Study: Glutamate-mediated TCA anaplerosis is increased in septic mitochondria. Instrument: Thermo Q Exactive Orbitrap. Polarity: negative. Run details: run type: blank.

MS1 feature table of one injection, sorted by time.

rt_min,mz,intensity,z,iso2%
24.33,204.104,2.9e5,-,-
24.33,443.350,2.5e5,1,-
24.33,274.167,2.1e5,-,-
24.33,339.266,1.4e5,-,-
24.34,231.115,4.3e5,1,-
24.34,319.217,1.7e5,-,-
24.34,341.309,1.1e5,-,-
24.36,343.261,2.0e6,1,-
24.36,283.240,7.0e5,1,-
24.36,296.185,2.2e5,-,-
24.36,359.256,1.2e5,-,-
24.37,212.166,9.0e5,-,-
24.37,221.083,1.7e5,-,-
24.38,356.264,2.0e5,-,-
24.38,333.219,1.2e5,-,-
24.39,214.145,2.2e5,-,-
24.41,355.261,9.5e5,-,-
24.41,215.129,8.7e5,1,-
24.41,295.240,2.6e5,-,-
24.41,237.111,2.5e5,-,-
24.41,213.170,1.2e5,-,-
24.42,227.130,1.0e6,1,-
24.42,140.108,3.7e5,-,-
24.43,300.255,2.6e6,1,-
24.44,469.031,1.9e5,-,-
24.45,358.261,4.8e5,1,-
24.46,277.029,1.5e5,-,-
24.49,241.106,2.8e6,-,-
24.49,263.013,5.8e5,-,-
24.49,427.020,2.0e5,-,-
24.49,209.005,2.0e5,-,-
24.49,267.047,1.7e5,-,-
24.50,216.161,1.8e6,1,-
24.50,345.016,6.2e5,1,-
24.50,230.177,5.0e5,1,-
24.50,373.272,2.0e5,-,-
24.50,300.182,1.4e5,-,-
24.50,385.009,1.1e5,-,-
24.51,213.114,1.2e5,-,-
24.54,292.193,2.0e5,-,-
24.55,282.949,1.6e5,-,-
24.56,217.145,7.9e5,1,-
24.56,182.155,1.7e5,-,-
24.57,206.119,2.9e5,-,-
24.58,284.250,1.9e5,-,-
24.59,242.177,1.5e6,1,-
24.59,258.172,1.7e5,-,-
24.59,227.072,1.5e5,-,-
24.60,241.145,2.4e5,-,-
24.61,326.271,1.3e5,-,-
24.62,324.144,8.7e5,1,-
24.62,129.092,5.5e5,-,-
24.62,198.150,1.9e5,-,-
24.62,466.353,1.8e5,-,-
24.62,406.147,1.8e5,-,-
24.62,570.532,1.6e5,-,-
24.63,448.267,9.5e5,1,-
24.63,352.248,1.8e5,-,-
24.63,108.996,1.2e5,-,-
24.63,410.290,1.1e5,-,-
24.64,240.161,1.2e6,1,-
24.64,134.047,1.2e6,-,-
24.64,170.155,1.1e6,1,-
24.64,208.135,9.8e5,1,-
24.64,513.429,3.0e5,1,-
24.64,446.386,2.5e5,1,-
24.64,285.257,2.3e5,-,-
24.64,591.509,2.0e5,1,-
24.64,443.387,1.6e5,1,-
24.64,500.433,1.4e5,-,-
24.64,344.281,1.2e5,-,-
24.64,394.264,1.1e5,-,-
24.65,494.335,5.1e5,1,-
24.65,569.528,3.6e5,-,-
24.65,328.177,2.0e5,-,-
24.65,114.093,1.9e5,-,-
24.65,300.219,1.8e5,-,-
24.65,624.569,1.5e5,1,-
24.65,220.098,1.5e5,-,-
24.65,213.075,1.2e5,-,-
24.66,144.103,5.0e5,-,-
24.66,530.270,1.7e5,1,-
24.66,380.248,1.5e5,-,-
24.67,297.219,3.9e5,1,-
24.67,284.252,3.8e5,-,-
24.67,284.271,1.6e5,-,-
24.67,314.271,1.1e5,-,-
24.68,284.267,3.1e5,-,-
24.68,224.166,2.0e5,-,-
24.70,311.082,1.6e5,-,-
24.70,213.075,1.1e5,-,-
24.71,353.282,1.1e6,-,-
24.71,241.156,4.7e5,1,-
24.71,238.109,1.7e5,-,-
24.72,300.255,2.8e6,1,-
24.72,382.258,1.9e5,-,-
24.73,142.124,1.3e6,1,-
24.73,223.096,7.4e5,1,-
24.73,244.156,4.9e5,-,-
24.73,169.124,4.0e5,-,-
24.73,155.119,2.3e5,-,-
24.73,250.159,1.4e5,-,-
24.74,223.146,5.4e5,1,-
24.74,251.052,1.5e5,-,-
24.74,305.099,1.4e5,-,-
24.74,333.055,1.3e5,-,-
24.75,274.203,1.3e6,1,-
24.75,387.027,7.9e5,-,-
24.75,215.185,4.1e5,-,-
24.75,428.314,2.7e5,1,-
24.75,354.285,2.2e5,-,-
24.76,141.092,1.7e6,-,-
24.79,142.096,1.5e5,-,-
24.80,181.010,2.9e5,-,-
24.81,315.230,2.0e5,-,-
24.82,298.203,5.4e5,1,-
24.83,200.946,2.4e5,-,-
24.83,303.006,1.9e5,-,-
24.83,183.139,1.5e5,-,-
24.84,228.161,1.0e6,1,-
24.84,185.130,6.3e5,-,-
24.84,246.982,1.9e5,-,-
24.84,228.180,1.3e5,-,-
24.84,73.030,1.0e6,-,-
24.84,113.022,4.5e5,-,-
24.84,297.183,1.4e5,-,-
24.86,173.119,2.6e5,-,-
24.87,229.156,2.2e5,-,-
24.88,490.241,2.2e5,-,-
24.88,567.459,1.9e5,-,-
24.88,533.395,1.3e5,-,-
24.88,558.421,1.1e5,-,-
24.88,292.115,1.1e5,-,-
24.89,391.155,8.1e5,-,-
24.89,437.224,1.5e5,-,-
24.89,441.236,1.1e5,-,-
24.89,521.325,1.1e5,-,-
24.90,96.960,1.1e6,-,-
24.90,155.033,8.3e5,-,-
24.90,311.123,6.5e5,1,-
24.90,386.256,2.8e5,-,-
24.90,493.330,2.5e5,-,-
24.90,264.161,2.5e5,-,-
24.90,595.230,1.9e5,1,-
24.90,264.119,1.4e5,-,-
24.90,554.159,1.2e5,-,-
24.91,557.284,2.1e6,1,5
24.91,973.540,1.3e6,1,17
24.91,408.238,1.2e6,1,-
24.91,294.133,1.0e6,1,-
24.91,352.175,8.8e5,1,-
24.91,126.129,7.6e5,-,-
24.91,266.177,6.2e5,1,-
24.91,284.104,6.0e5,1,33
24.91,566.455,5.3e5,-,-
24.91,573.278,3.5e5,-,-
24.91,806.414,2.6e5,1,-
24.91,497.262,2.5e5,1,-
24.91,657.371,2.5e5,-,-
24.91,388.271,2.1e5,-,-
24.91,510.393,1.9e5,1,-
24.91,822.408,1.8e5,-,-
24.91,80.493,1.8e5,-,-
24.91,455.314,1.8e5,-,-
24.91,248.127,1.8e5,-,-
24.91,385.272,1.3e5,-,-
24.91,655.280,1.3e5,-,-
24.91,513.284,1.3e5,-,-
24.91,560.258,1.1e5,-,-
24.92,73.030,1.7e6,-,-
24.92,182.155,1.4e6,1,-
24.92,472.156,6.1e5,1,-
24.92,227.143,5.1e5,1,-
24.92,274.104,3.4e5,-,-
24.92,509.361,1.4e5,-,-
24.92,601.309,1.4e5,-,-
24.92,75.034,1.3e5,-,-
24.92,443.314,1.3e5,-,-
24.92,324.123,1.1e5,-,-
24.93,322.164,6.3e5,1,-
24.93,262.122,3.2e5,-,-
24.93,434.179,1.8e5,-,-
24.94,436.221,1.2e6,-,-
24.94,128.108,1.2e6,1,-
24.94,211.148,8.5e5,-,-
24.94,226.151,7.1e5,-,-
24.94,73.031,2.6e5,-,-
24.94,381.240,2.5e5,-,-
24.94,330.131,2.2e5,-,-
24.94,312.182,2.1e5,-,-
24.94,533.239,1.3e5,-,-
24.94,394.222,1.3e5,-,-
24.95,639.286,2.4e5,1,-
24.95,226.155,1.9e5,-,-
24.95,280.154,1.8e5,-,-
24.95,489.296,1.7e5,-,-
24.96,346.095,4.0e5,-,-
24.96,245.140,2.1e5,-,-
24.96,213.158,2.1e5,-,-
24.96,213.075,1.3e5,-,-
24.97,437.303,1.5e6,1,-
24.97,124.041,1.2e6,-,-
24.97,376.136,3.3e5,-,-
24.97,270.089,1.6e5,-,-
24.97,459.285,1.6e5,-,-
24.98,258.172,4.7e5,-,-
24.98,296.188,3.1e5,-,-
24.98,138.056,1.8e5,-,-
24.98,248.124,1.5e5,-,-
24.98,338.159,1.3e5,-,-
24.98,597.276,1.2e5,-,-
24.99,246.127,4.2e5,-,-
24.99,293.157,2.5e5,-,-
24.99,590.382,1.2e5,-,-
25.00,211.148,1.4e6,-,-
25.00,124.040,1.1e6,1,-
25.00,166.088,2.6e5,-,-
25.00,200.138,2.3e5,-,-
25.00,468.309,1.4e5,-,-
25.00,356.107,1.3e5,-,-
25.01,269.089,1.1e6,1,-
25.01,200.130,6.3e5,-,-
25.01,152.072,5.3e5,-,-
25.01,209.266,3.0e5,-,-
25.01,139.064,1.4e5,-,-
25.02,292.154,1.6e6,-,-
25.02,282.172,8.1e5,-,-
25.02,209.265,2.9e5,-,-
25.02,211.041,2.9e5,-,-
25.02,102.056,1.7e5,-,-
25.02,192.140,1.5e5,-,-
25.02,231.161,1.1e5,-,-
25.03,210.146,2.6e6,-,-
25.03,199.134,1.8e6,-,-
25.03,209.068,9.9e5,1,8
25.03,244.156,6.3e5,1,-
25.03,430.145,2.2e5,-,-
25.03,311.198,1.7e5,-,-
25.03,224.130,1.6e5,-,-
25.03,212.151,1.6e5,-,-
25.03,412.134,1.3e5,-,-
25.04,210.144,1.0e6,-,-
25.04,301.178,2.3e5,-,-
25.04,223.096,2.0e5,-,-
25.06,210.156,1.9e6,1,-
25.06,210.159,4.0e5,-,-
25.06,210.165,2.5e5,-,-
25.06,281.138,1.7e5,-,-
25.11,366.264,4.1e5,1,-
25.11,213.150,2.0e5,-,-
25.11,294.172,1.3e5,-,-
25.12,283.175,1.5e5,-,-
25.17,574.388,2.1e5,1,-
25.18,139.077,2.4e6,-,-
25.18,96.960,1.1e6,-,-
25.18,280.984,1.8e5,-,-
25.19,347.235,1.3e6,1,-
25.19,469.031,2.0e5,-,-
25.19,201.150,1.3e5,-,-
25.20,318.100,1.8e5,-,-
25.21,328.177,1.5e5,-,-
25.21,388.030,1.1e5,-,-
25.22,312.182,5.6e5,1,-
25.22,159.067,1.3e5,-,-
25.23,227.091,4.0e5,-,-
25.24,203.129,2.0e5,-,-
25.25,267.209,2.2e5,-,-
25.26,142.124,1.1e6,1,-
25.26,291.008,1.8e5,-,-
25.26,405.113,1.3e5,-,-
25.27,305.024,1.7e6,-,-
25.27,353.282,1.1e6,-,-
25.27,323.110,5.1e5,-,-
25.28,241.106,2.8e6,1,-
25.28,200.166,9.1e5,1,-
25.28,185.044,8.8e5,-,-
25.28,415.319,2.0e5,-,-
25.29,213.075,1.1e5,-,-
25.30,354.285,2.7e5,-,-
25.32,499.413,1.2e5,-,-
25.32,355.261,1.2e5,-,-
25.33,210.146,3.9e5,-,-
25.35,375.279,2.6e5,-,-
25.35,225.161,2.2e5,-,-
25.35,184.135,1.4e5,-,-
25.36,387.027,8.4e5,-,-
25.36,227.130,4.7e5,1,-
25.36,324.180,4.2e5,-,-
25.36,325.214,1.6e5,-,-
25.38,264.159,3.7e5,1,-
25.38,237.162,3.2e5,1,-
25.38,284.187,2.1e5,-,-
25.38,306.027,1.8e5,-,-
25.39,296.188,4.2e5,-,-
25.39,155.072,2.4e5,-,-
25.40,302.177,1.2e5,-,-
25.41,343.261,6.7e5,1,-
25.41,311.148,3.1e5,-,-
25.41,319.217,1.7e5,-,-
25.41,256.192,1.2e5,-,-
25.42,243.172,2.8e6,1,-
25.42,73.030,9.9e5,-,-
25.42,143.021,2.5e5,-,-
25.42,138.093,3.1e5,-,-
25.42,325.175,2.6e5,-,-
25.43,393.202,1.7e5,-,-
25.44,165.979,1.1e6,1,-
25.44,150.002,9.9e5,-,-
25.45,252.016,6.2e5,1,9
25.45,334.020,4.2e5,1,-
25.45,373.272,4.1e5,1,-
25.45,241.193,1.2e5,-,-
25.46,268.193,6.8e5,1,-
25.46,136.003,2.1e5,-,-
25.46,254.177,2.0e5,-,-
25.46,236.079,1.4e5,-,-
25.47,135.011,3.8e5,-,-
25.47,373.012,1.3e5,-,-
25.48,140.108,6.1e5,1,-
25.49,215.129,3.7e5,-,-
25.49,293.138,3.6e5,1,-
25.49,380.206,2.4e5,-,-
25.49,313.214,1.7e5,-,-
25.49,211.156,1.4e5,-,-
25.49,286.167,1.2e5,-,-
25.49,213.075,1.2e5,-,-
25.52,231.161,1.3e6,1,-
25.52,173.119,1.1e6,1,-
25.53,233.116,6.6e5,1,-
25.53,318.100,1.5e5,-,-
25.53,315.120,1.3e5,-,-
25.54,210.146,2.7e5,-,-
25.55,280.193,7.2e5,1,-
25.55,213.150,3.0e5,-,-
25.55,250.182,1.2e5,-,-
25.56,100.077,1.5e5,-,-
25.58,310.164,4.5e5,1,-
25.58,184.171,2.3e5,-,-
25.59,158.119,1.3e6,1,-
25.59,268.156,2.0e5,-,-
25.59,507.346,1.1e5,-,-
25.60,347.235,2.2e6,1,-
25.60,239.141,7.7e5,1,-
25.60,407.256,1.3e5,-,-
25.62,209.095,3.6e5,-,-
25.62,309.180,3.0e5,-,-
25.62,258.172,2.2e5,-,-
25.63,251.127,1.9e5,-,-
25.63,311.235,1.1e5,-,-
25.64,213.075,1.2e5,-,-
25.65,153.092,1.5e5,-,-
25.66,209.155,3.0e5,-,-
25.66,422.254,1.4e5,-,-
25.67,253.145,5.5e5,1,-
25.67,256.156,4.9e5,1,-
25.67,225.150,1.7e5,-,-
25.67,267.209,1.5e5,-,-
25.68,283.240,7.5e5,1,-
25.68,330.229,4.2e5,1,-
25.68,415.319,3.5e5,1,-
25.69,223.096,1.4e6,1,-
25.69,294.245,2.2e5,-,-
25.69,213.075,1.3e5,-,-
25.70,305.099,3.1e5,-,-
25.70,297.255,2.0e5,-,-
25.70,199.146,1.4e5,-,-
25.70,427.356,1.2e5,-,-
25.71,401.267,1.2e5,-,-
25.72,328.214,1.4e5,-,-
25.72,143.035,1.3e5,-,-
25.72,351.266,1.2e5,-,-
25.73,183.139,6.9e5,-,-
25.73,193.087,2.7e5,-,-
25.74,367.298,1.2e6,1,-
25.74,268.229,3.2e5,1,-
25.74,345.092,1.4e5,-,-
25.74,221.167,1.3e5,-,-
25.75,239.177,2.3e6,1,-
25.75,166.088,3.5e5,-,-
25.75,165.129,2.8e5,-,-
25.75,359.292,2.0e5,-,-
25.75,285.219,2.0e5,-,-
25.76,299.271,4.2e5,-,-
25.76,455.314,2.2e5,-,-
25.76,522.356,1.6e5,-,-
25.76,331.180,1.2e5,-,-
25.76,213.161,1.1e5,-,-
25.77,254.177,2.0e5,-,-
25.77,267.047,1.8e5,-,-
25.77,236.079,1.4e5,-,-
25.77,188.112,1.6e5,-,-
25.78,342.302,1.4e5,-,-
25.79,366.191,1.4e5,-,-
25.80,284.187,5.7e5,-,-
25.80,131.072,2.5e5,-,-
25.81,310.164,5.1e5,1,-
25.81,251.052,2.3e5,-,-
25.81,224.130,2.1e5,-,-
25.81,392.168,1.4e5,-,-
25.82,264.161,1.7e5,-,-
